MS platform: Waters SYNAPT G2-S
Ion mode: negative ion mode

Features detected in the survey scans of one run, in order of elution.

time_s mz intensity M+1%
384 228.161 1.7e2 -
384 395.168 1.4e2 -
384 287.223 1.4e2 -
384 224.129 1.2e2 -
384 471.333 1.1e2 -
387 385.191 1.9e2 -
387 382.178 1.9e2 -
387 338.209 1.9e2 -
387 469.286 1.8e2 -
387 160.976 1.7e2 -
387 229.090 1.5e2 -
390 515.330 2.6e2 -
390 128.929 2.1e2 -
390 473.299 1.7e2 -
390 527.318 1.7e2 -
390 251.020 1.6e2 -
390 223.026 1.6e2 -
390 409.188 1.5e2 -
390 263.132 1.4e2 -
390 68.995 1.3e2 -
393 145.051 2.4e2 -
393 395.263 2.2e2 -
393 316.948 2.0e2 -
393 295.156 1.9e2 -
393 327.254 1.5e2 -
393 327.218 1.5e2 -
393 951.678 1.5e2 -
393 210.078 1.4e2 -
393 423.161 1.3e2 -
396 239.065 1.8e2 -
396 627.455 1.7e2 -
396 245.985 1.6e2 -
396 395.318 1.4e2 -
396 245.085 1.3e2 -
396 365.151 1.2e2 -
399 100.926 2.2e2 -
399 277.181 2.0e2 -
399 101.981 1.9e2 -
399 378.157 1.6e2 -
399 379.216 1.6e2 -
399 309.207 1.4e2 -
399 183.066 1.2e2 -
402 129.018 2.4e2 -
402 196.062 2.0e2 -
402 258.052 1.9e2 -
402 134.895 1.8e2 -
402 238.073 1.7e2 -
402 479.374 1.7e2 -
405 285.207 2.4e2 -
405 274.982 2.0e2 -
405 182.009 1.8e2 -
409 114.989 2.4e2 -
409 627.132 2.1e2 -
409 217.111 1.9e2 -
409 223.065 1.4e2 -
409 206.011 1.4e2 -
409 545.319 1.3e2 -
409 338.125 1.2e2 -
413 323.189 2.6e2 -
413 186.039 2.6e2 -
413 397.159 2.6e2 -
413 285.243 1.7e2 -
413 213.114 1.6e2 -
413 279.126 1.5e2 -
413 292.986 1.4e2 -
413 287.150 1.4e2 -
416 250.145 2.2e2 -
416 629.132 1.6e2 -
416 239.070 1.6e2 -
416 280.967 1.4e2 -
416 244.985 1.4e2 -
416 323.220 1.2e2 -
419 235.926 2.7e2 -
419 185.963 2.2e2 -
419 158.892 2.0e2 -
419 297.020 1.8e2 -
419 118.967 1.5e2 -
419 725.514 1.4e2 -
422 571.348 1.8e2 -
422 349.240 1.4e2 -
422 124.040 1.4e2 -
422 294.135 1.3e2 -
425 410.163 2.7e2 -
425 382.183 2.6e2 -
425 267.124 1.8e2 -
425 378.918 1.7e2 -
425 377.086 1.5e2 -
425 229.953 1.3e2 -
428 102.957 2.1e2 -
428 285.133 1.9e2 -
428 180.076 1.6e2 -
428 327.257 1.6e2 -
428 429.154 1.6e2 -
428 817.509 1.5e2 -
431 519.372 2.1e2 -
431 152.035 2.1e2 -
431 336.232 1.9e2 -
431 186.114 1.8e2 -
431 310.150 1.6e2 -
431 306.076 1.5e2 -
431 354.150 1.4e2 -
431 238.071 1.4e2 -
431 237.112 1.3e2 -
431 275.167 1.3e2 -
434 229.144 2.2e2 -
434 281.141 1.6e2 -
434 669.456 1.4e2 -
434 223.133 1.4e2 -
434 451.217 1.4e2 -
434 335.125 1.3e2 -
438 353.141 2.1e2 -
438 806.414 2.1e2 -
438 354.218 1.9e2 -
438 176.960 1.7e2 -
438 544.318 1.5e2 -
438 379.213 1.4e2 -
438 329.233 1.3e2 -
441 439.380 2.5e2 -
441 144.923 2.4e2 -
441 387.286 2.2e2 -
441 225.079 1.7e2 -
441 327.218 1.6e2 -
441 323.151 1.5e2 -
441 267.233 1.5e2 -
444 193.089 2.1e2 -
444 215.165 1.9e2 -
444 196.985 1.7e2 -
444 237.078 1.7e2 -
444 287.224 1.6e2 -
444 383.145 1.5e2 -
444 625.468 1.1e2 -
448 357.162 1.7e2 -
448 1032.584 1.6e2 -
448 667.062 1.1e2 -
451 342.200 2.6e2 -
451 299.188 2.2e2 -
451 395.317 2.2e2 -
451 181.052 2.1e2 -
451 275.090 2.1e2 -
451 552.499 2.0e2 -
451 143.989 1.8e2 -
451 455.144 1.6e2 -
451 169.087 1.6e2 -
451 378.156 1.5e2 -
451 301.164 1.5e2 -
451 237.043 1.5e2 -
451 588.477 1.4e2 -
451 160.975 1.3e2 -
454 267.197 2.0e2 -
454 243.180 1.7e2 -
454 365.202 1.7e2 -
457 485.279 2.1e2 -
457 401.123 2.0e2 -
457 382.180 1.9e2 -
457 215.129 1.8e2 -
457 397.159 1.7e2 -
457 286.144 1.6e2 -
457 968.664 1.5e2 -
460 161.013 2.3e2 -
460 124.041 1.8e2 -
460 323.163 1.6e2 -
460 405.192 1.5e2 -
460 725.509 1.3e2 -
463 348.954 2.5e2 -
463 282.252 2.3e2 -
463 612.315 2.2e2 -
463 293.140 1.8e2 -
463 269.176 1.7e2 -
463 510.312 1.7e2 -
463 316.949 1.6e2 -
463 238.932 1.6e2 -
463 274.981 1.5e2 -
463 349.242 1.3e2 -
463 437.198 1.2e2 -
463 190.888 1.0e2 -
467 554.263 2.3e2 -
467 258.053 2.1e2 -
467 158.893 1.5e2 -
467 195.029 1.4e2 -
467 329.197 1.3e2 -
470 1065.654 2.4e2 -
470 152.979 2.3e2 -
470 968.670 2.2e2 -
470 505.356 1.9e2 -
470 297.170 1.2e2 -
470 214.018 1.2e2 -
473 269.249 2.0e2 -
473 365.198 1.9e2 -
473 171.103 1.8e2 -
473 144.924 1.8e2 -
473 138.105 1.5e2 -
473 290.141 1.3e2 -
473 469.154 1.3e2 -
473 492.360 1.2e2 -
476 453.395 2.4e2 -
476 130.993 2.0e2 -
476 210.078 1.4e2 -
476 468.214 1.2e2 -
480 385.193 2.4e2 -
480 223.134 2.4e2 -
